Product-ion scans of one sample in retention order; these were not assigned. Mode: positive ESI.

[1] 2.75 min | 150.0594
105.0333:100 150.0614:76 135.0376:19 87.9948:14 141.9909:12 97.0077:9 106.0356:9 114.0709:9 126.9764:9 84.9634:9 130.0115:8 131.9852:7

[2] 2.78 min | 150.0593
105.0329:100 150.0617:54 132.0020:22 93.0712:16 106.0329:16

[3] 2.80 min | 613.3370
613.3351:100 337.1112:15 391.2885:10 319.0359:9 555.1099:9 120.9869:9 173.0441:9 89.0582:8 413.9881:8 489.4692:8 310.9112:8 344.9075:8 419.9951:8 475.0456:8 302.9767:8 424.0708:8 589.2210:8 347.0297:8

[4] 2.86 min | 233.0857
100.9897:100 149.0203:97 215.0209:97 196.9733:74 104.0383:71 205.0159:68 179.0013:65 126.0329:62 164.9183:59 85.9651:53

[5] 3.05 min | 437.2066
437.2095:100 202.0141:14 337.1077:14 195.0726:10 218.9605:10 304.9060:10 332.9585:10 117.9974:9 256.0879:9 310.1322:9 338.1005:8 416.0864:8 242.9460:8 398.2290:8 401.2479:8 175.1103:8 180.1050:8 220.0096:8

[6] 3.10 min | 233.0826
233.0811:100 105.0349:16 138.1358:12 88.0751:9 182.0494:9 109.0794:9 215.0714:9 215.1577:9 165.0387:8 188.9258:8 120.0797:8 177.0906:7 179.0082:7 191.0187:7 113.9616:6 126.0914:6 109.8876:5

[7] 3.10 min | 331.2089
149.0593:100 331.2088:18 105.0328:13 150.0590:7 237.0797:3 329.1883:3 295.2014:3 133.1071:3 316.1379:3 124.1172:2 149.1674:2 106.0326:2 147.0629:2 89.0605:2 216.1221:2 123.0586:2 159.0069:2 192.0453:2

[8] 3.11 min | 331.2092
149.0595:100 331.2102:42 150.0615:15 105.0325:9 311.8655:3 329.1893:3 118.0846:3 170.0810:3 239.1740:3 184.9397:3 210.9635:3 254.1000:3 151.0616:2 248.0093:2 306.0336:2 321.1337:2 171.0403:2 240.9312:2

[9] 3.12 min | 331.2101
149.0600:100 331.2088:69 105.0329:12 329.1920:7 150.0626:6 296.1154:2 183.1148:2 135.0138:2 327.9947:2 329.2744:2 83.0358:2 137.9083:2 295.2567:2 253.1430:2 151.0762:2 197.0502:2 246.1029:2 302.0879:2

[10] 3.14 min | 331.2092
149.0598:100 331.2102:67 150.0643:11 329.1929:10 105.0339:7 185.0331:2 263.2491:2 242.0766:1 303.3510:1 311.2729:1 115.0521:1 127.0913:1 281.9731:1 143.0599:1 325.2277:1 206.9558:1 264.0724:1 149.1378:1

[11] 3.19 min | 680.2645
365.1362:100 337.1077:48 366.1416:32 367.1418:12 164.9294:7 548.4569:6 206.9388:6 423.1567:6 308.1734:6 533.0398:6 209.0688:5 232.8909:5 377.1774:5 597.0502:5 160.9982:5 234.9400:5 518.9707:5 661.5140:5

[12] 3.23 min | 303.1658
180.1015:100 303.1684:18 124.0781:17 301.1574:17 181.1057:16 171.0892:13 231.0033:11 284.1180:10 233.0856:9 214.1405:8 283.2007:8 160.9999:8 139.1195:8 120.0798:7 194.0809:7 244.8804:7 291.0233:7 126.0612:6

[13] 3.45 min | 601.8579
89.0610:100 601.8610:87 337.1061:71 133.0825:70 593.8552:64 599.8872:56 593.3502:54 177.1118:49 591.3616:43 232.1268:43 594.3463:38 247.1569:31 590.8397:29 254.1393:27 291.1072:27 599.3809:27 344.0723:27 124.0473:25

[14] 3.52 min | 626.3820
623.0383:100 624.0370:31 177.1150:10 245.9372:9 541.0103:7 133.0841:7 89.0619:6 559.0234:6 289.9477:6 393.9736:6 182.9751:5 622.0212:5 622.9589:5 246.9214:5 247.9418:5 353.9520:5 414.9846:5 243.9371:5

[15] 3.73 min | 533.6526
89.0598:100 155.1042:39 221.1376:39 133.0876:32 177.1124:31 146.1023:20 102.0678:20 80.0542:18 188.0997:18 115.0798:16 124.0802:15 199.0990:11 105.0600:11 254.1487:10 349.2013:10 205.0989:10 284.1060:10 245.1377:9

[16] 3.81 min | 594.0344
343.1677:100 591.3218:54 344.1718:29 592.3247:26 466.2358:7 467.2428:5 345.1748:5 164.0718:5 133.0880:4 211.1243:4 177.1138:4 468.2484:2 155.1013:2 285.1622:2 225.1386:2 591.2369:2 221.1435:2 269.1277:2

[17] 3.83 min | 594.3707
343.1681:100 591.3228:73 592.3265:38 344.1712:27 467.2422:4 345.1752:4 133.0865:4 164.0726:4 211.1237:3 466.2375:3 225.1385:3 468.2477:3 269.1270:3 177.1150:3 284.1536:2 89.0581:2 591.2194:2 124.0810:1

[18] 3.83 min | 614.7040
133.0844:100 89.0612:67 177.1102:54 188.1036:36 124.0820:28 210.1215:25 614.7001:20 87.0432:19 280.1523:19 166.0911:18 608.6973:17 221.1407:17 353.2126:16 612.7161:16 199.1335:13 221.1142:13 93.0685:13 146.9248:13

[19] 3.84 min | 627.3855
133.0870:100 624.0389:74 89.0594:48 177.1156:46 188.1039:22 337.1033:22 144.0782:19 124.0800:16 164.1129:16 175.1050:16 232.1382:16 625.3267:15 117.0904:14 199.1198:13 201.1876:12 625.0381:12 166.0947:12 467.3269:12

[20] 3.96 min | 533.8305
89.0610:100 177.1138:70 133.0879:69 146.0956:61 199.1275:31 124.0828:24 192.1101:18 155.1036:18 111.0725:17 102.0718:15 215.0634:14 144.0717:14 191.9535:14 427.7882:14 168.1096:13 203.1030:12 152.0610:12 469.0349:12

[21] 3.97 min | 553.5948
89.0620:100 133.0869:89 166.0946:57 177.1128:53 221.1422:37 124.0821:33 102.0669:27 265.1633:25 155.0999:24 413.2699:22 80.0557:19 199.1310:18 146.0928:17 188.1086:17 144.0784:17 243.1544:17 254.1435:16 283.1757:16

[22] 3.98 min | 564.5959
89.0600:100 133.0857:87 177.1139:82 188.1072:52 254.1453:35 166.0925:31 210.1227:28 199.1324:27 221.1393:26 175.0986:24 265.1544:24 155.0981:23 232.1329:23 144.0777:22 142.0949:19 80.0556:18 283.1797:17 331.1697:17

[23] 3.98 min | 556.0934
133.0868:100 177.1133:81 89.0603:77 124.0811:34 155.0990:27 144.0797:23 166.0921:22 80.0551:21 221.1381:20 146.0939:18 102.0682:16 199.1296:16 188.1052:13 234.1305:11 168.1042:10 234.1514:9 526.2964:8 222.1432:7

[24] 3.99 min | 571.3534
89.0604:100 133.0877:62 177.1148:55 124.0833:42 221.1423:37 199.1286:29 155.1004:26 102.0688:20 210.1186:16 283.1755:14 131.0686:13 80.0544:12 146.0948:11 560.8009:10 302.1816:8 117.0929:8 87.0461:7 207.0517:7

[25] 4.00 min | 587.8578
343.1698:100 344.1745:21 89.0600:17 133.0869:16 177.1122:13 221.1408:10 166.0927:7 210.1189:7 269.1297:6 211.1268:5 124.0833:5 164.0693:5 583.5989:5 466.2393:5 467.2549:4 298.1688:4 232.1300:4 188.1063:3

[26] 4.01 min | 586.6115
343.1679:100 133.0878:48 89.0617:46 177.1138:42 155.1016:26 144.0796:21 124.0837:21 221.1428:19 102.0688:16 199.1279:15 243.1516:12 344.1701:11 232.1319:10 188.1085:10 80.0552:10 166.0970:10 210.1192:8 211.1240:8

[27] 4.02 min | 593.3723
343.1697:100 591.3238:50 344.1735:29 133.0881:10 177.1145:9 466.2412:9 89.0612:8 345.1743:5 102.0688:5 221.1406:4 124.0810:4 467.2457:4 164.0732:3 166.0934:3 590.3087:3 188.1072:3 199.1298:3 269.1321:3

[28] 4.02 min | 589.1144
343.1686:100 344.1744:22 133.0869:18 177.1143:17 89.0595:15 155.1007:11 466.2417:7 124.0830:7 467.2432:6 199.1288:6 221.1385:6 146.0948:5 211.1252:5 269.1320:4 87.0455:4 265.1665:4 164.0738:4 243.1518:4

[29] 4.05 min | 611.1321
133.0871:100 89.0611:63 177.1141:60 221.1413:36 124.0819:28 102.0692:27 199.1263:25 146.0960:23 87.0462:15 243.1561:14 155.1007:14 80.0553:14 168.1076:12 210.1178:9 303.1760:8 265.1661:8 212.1342:6 144.0787:6

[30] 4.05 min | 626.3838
623.0394:100 133.0875:34 177.1129:30 89.0602:25 624.0458:18 80.0552:12 221.1427:11 124.0822:10 541.0105:10 188.1059:9 146.0954:8 622.0384:7 168.1079:6 245.9416:6 265.1696:6 210.1191:6 166.0925:5 111.0757:5

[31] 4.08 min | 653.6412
337.1086:100 338.1121:28 133.0872:24 89.0606:23 177.1145:14 124.0829:7 221.1399:5 199.1288:5 80.0562:4 87.0439:4 166.0880:4 146.0944:3 339.1121:3 131.0705:3 232.1315:3 210.1208:3 235.8160:3 254.1509:3

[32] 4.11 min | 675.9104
133.0869:100 89.0607:71 177.1156:38 221.1389:31 80.0550:24 199.1304:24 365.1397:21 337.1054:20 87.0458:19 124.0826:18 146.0930:18 102.0686:18 155.1019:18 265.1662:17 168.1100:13 190.1244:11 243.1542:9 134.0920:7

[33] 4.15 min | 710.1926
133.0876:100 177.1136:69 89.0605:59 221.1415:37 199.1272:22 243.1526:20 265.1685:20 124.0828:19 87.0455:18 102.0688:16 168.1073:15 155.0999:15 146.0948:12 117.0925:11 190.1239:10 175.0959:10 134.0899:9 80.0549:7

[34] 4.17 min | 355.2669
355.2661:100 131.0881:17 235.1754:17 173.1337:15 135.1198:15 147.1214:15 133.1076:14 207.1411:12 272.0613:11 219.1419:11 145.0970:10 291.2286:9 113.0961:9 93.0733:8 152.0776:8 164.1069:8 209.1623:8 196.1098:8

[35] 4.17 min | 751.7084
89.0616:100 133.0872:98 177.1136:71 199.1283:30 221.1415:30 144.0770:26 124.0818:25 254.1451:23 166.0919:22 188.1062:19 146.0950:18 232.1312:17 117.0925:16 102.0703:16 178.1167:16 80.0563:14 283.1783:12 175.0981:11

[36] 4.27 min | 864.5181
89.0590:100 133.0850:95 177.1120:62 221.1381:36 124.0809:27 87.0428:25 199.1253:25 243.1509:22 265.1657:19 102.0670:19 117.0912:17 131.0708:17 146.0949:13 168.1041:13 862.9904:13 155.0986:13 190.1175:11 175.0976:11

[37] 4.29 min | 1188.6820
1188.6887:100 133.0855:37 1187.0398:33 177.1132:23 89.0596:15 221.1392:13 1185.7162:11 1186.7063:11 1186.0803:8 131.0723:7 1184.3878:7 718.4827:7 1185.3887:6 1162.4303:6 719.7320:6 815.4690:6 222.7947:6 853.1126:5

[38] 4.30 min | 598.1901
133.0842:100 89.0584:78 177.1101:69 124.0794:42 146.0922:34 102.0663:29 221.1360:29 155.0973:28 199.1235:20 168.1053:19 87.0428:16 80.0538:15 265.1618:11 190.1183:11 166.0884:11 243.1501:11 188.1013:10 117.0898:10

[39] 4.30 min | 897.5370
133.0844:100 89.0581:74 177.1092:61 221.1359:31 243.1506:25 265.1609:24 896.0170:21 124.0786:20 199.1222:16 175.0949:14 134.0890:11 895.2693:9 895.0463:9 161.1189:9 894.7844:9 87.0420:9 287.1810:9 353.2143:8

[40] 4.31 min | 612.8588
133.0829:100 89.0577:83 177.1082:79 124.0779:41 146.0908:35 221.1337:33 102.0656:32 155.0958:29 199.1210:24 168.1034:21 80.0530:18 87.0420:17 166.0864:14 243.1458:12 265.1578:12 188.0993:11 190.1162:11 117.0880:11

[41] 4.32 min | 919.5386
89.0583:100 133.0833:95 177.1086:53 221.1337:36 117.0888:34 265.1615:31 199.1234:29 918.0078:25 155.0964:23 102.0656:22 146.0902:19 87.0425:17 917.5172:16 175.0924:15 287.1734:15 916.5372:15 917.0398:14 309.1822:14

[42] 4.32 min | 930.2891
89.0571:100 133.0820:87 177.1088:81 221.1333:50 102.0654:44 87.0418:35 928.7848:25 124.0771:23 927.5355:21 243.1454:20 80.0525:18 168.1042:18 928.2814:18 117.0884:16 155.0982:16 265.1587:16 161.1119:16 134.0869:15

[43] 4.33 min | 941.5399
133.0822:100 89.0566:92 177.1072:51 221.1323:48 265.1566:29 199.1192:27 940.0197:24 939.7842:24 309.1812:23 117.0867:22 243.1450:20 938.7862:20 124.0775:17 939.0455:16 87.0398:15 155.0924:13 938.5378:13 939.2974:13

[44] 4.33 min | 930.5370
89.0561:100 133.0815:89 177.1064:69 87.0401:34 102.0639:29 221.1346:28 265.1549:21 175.0920:19 124.0780:15 212.1271:15 930.5303:15 927.5349:14 928.0406:13 117.0840:12 234.1438:11 287.1773:11 146.0928:10 928.2609:10

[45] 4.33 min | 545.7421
133.0819:100 89.0570:91 124.0767:55 177.1068:53 102.0643:43 80.0521:34 146.0893:30 221.1317:21 155.0944:20 87.0410:18 168.1025:14 199.1200:13 144.0726:9 166.0845:9 188.0982:9 131.0647:7 117.0870:7 190.1130:6

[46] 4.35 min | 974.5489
133.0821:100 89.0573:78 177.1077:51 974.5358:40 221.1319:23 102.0643:23 971.8008:20 972.7948:20 155.0968:17 117.0877:17 146.0901:14 353.2100:14 970.5691:13 265.1612:13 972.0405:13 971.5579:13 166.0817:12 168.1052:10

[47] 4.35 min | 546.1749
133.0818:100 89.0565:78 177.1065:56 124.0770:42 102.0642:40 146.0889:35 221.1303:20 80.0518:18 155.0949:17 87.0412:16 199.1184:15 168.1019:9 144.0731:9 166.0859:7 188.0979:7 111.0698:6 117.0864:6 134.0838:6

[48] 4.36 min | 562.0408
133.0817:100 89.0569:83 177.1073:64 124.0776:52 102.0646:41 146.0896:34 155.0945:27 80.0523:25 221.1328:20 199.1200:18 168.1031:17 87.0413:16 166.0859:13 188.0982:10 144.0727:9 190.1139:8 210.1108:8 134.0863:7

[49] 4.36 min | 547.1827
133.0819:100 89.0569:89 177.1056:69 124.0776:56 102.0647:48 80.0525:34 146.0901:30 87.0414:23 155.0941:22 221.1326:17 168.1014:17 199.1190:15 232.1234:9 166.0881:8 188.0986:8 164.0998:8 111.0700:8 178.1087:7

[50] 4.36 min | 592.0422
133.0819:100 89.0568:96 177.1075:66 343.1550:48 124.0775:34 188.0982:29 102.0651:28 146.0897:28 144.0726:26 221.1319:23 166.0854:22 168.1037:22 87.0407:21 80.0529:21 232.1247:16 210.1116:16 199.1201:15 344.1611:15

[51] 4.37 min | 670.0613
133.0831:100 177.1087:74 89.0580:68 221.1345:41 124.0780:39 102.0657:28 199.1209:27 146.0908:26 87.0421:22 168.1034:21 155.0968:19 80.0531:15 243.1464:15 190.1171:14 166.0873:13 265.1596:13 117.0880:11 188.0994:11

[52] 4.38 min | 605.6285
89.0576:100 133.0837:93 177.1085:81 166.0873:41 124.0778:36 188.0994:31 146.0910:29 221.1338:27 144.0747:24 210.1121:22 80.0524:22 232.1239:20 168.1047:19 102.0653:18 87.0419:17 254.1362:16 199.1208:14 155.0963:14

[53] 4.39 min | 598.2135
133.0838:100 89.0581:73 177.1098:52 124.0791:41 146.0919:33 102.0657:29 155.0966:24 80.0532:21 221.1354:18 87.0425:18 168.1048:18 199.1219:15 188.1013:12 166.0873:10 190.1177:9 144.0744:9 265.1620:8 210.1137:8

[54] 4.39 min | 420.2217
295.1393:100 130.0623:30 249.1380:19 180.9840:18 236.1312:13 166.0794:13 280.1131:11 296.0900:11 382.2988:11 418.7130:10 275.3466:10 301.1632:9 148.8939:9 359.9957:9 233.1135:9 298.9179:8 118.0538:8 327.2317:8

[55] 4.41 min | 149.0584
149.0561:100 105.0324:20 77.0385:5 88.9487:4 140.9507:4 107.9230:4

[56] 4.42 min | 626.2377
89.0584:100 133.0840:90 623.0251:71 177.1099:68 124.0790:56 146.0927:44 102.0663:31 221.1352:30 199.1227:24 80.0525:21 155.0965:20 168.1056:18 624.0234:17 166.0874:17 87.0429:15 188.1033:14 243.1479:12 210.1137:11

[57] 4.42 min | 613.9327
133.0833:100 89.0579:91 177.1100:66 102.0660:57 124.0784:51 221.1352:34 80.0526:27 146.0924:26 168.1039:24 144.0742:22 87.0421:18 117.0877:16 134.0874:11 90.0609:10 155.0988:10 131.0658:9 265.1636:8 199.1226:8

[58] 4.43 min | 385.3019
385.3034:100 367.2954:29 147.1127:18 253.1871:17 185.1295:15 95.0918:14 334.0148:13 375.1831:13 323.2747:12 365.2059:12 239.1757:12 130.0959:11 161.1255:11 133.0487:11 197.1307:10 225.1006:10 129.0868:10 350.2817:9

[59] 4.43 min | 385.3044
385.3034:100 171.1146:14 121.1018:13 367.2860:12 119.0867:11 123.1147:11 147.1129:11 161.1321:10 255.2056:10 149.1302:9 113.0926:8 295.2445:8 323.2782:8 240.1899:7 87.0413:7 145.0993:7 215.1738:7 227.1773:7

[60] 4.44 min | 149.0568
149.0571:100 105.0321:22 80.9911:6 77.0418:6 105.0118:5 95.0493:4 144.9784:4

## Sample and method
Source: Homo sapiens
Acquired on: impact
Method: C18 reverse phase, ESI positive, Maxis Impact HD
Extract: ethanol-water (9:1)
Material: feces
Time: day 18
Clinical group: healthy
Data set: Malawi Legume Study
Accession: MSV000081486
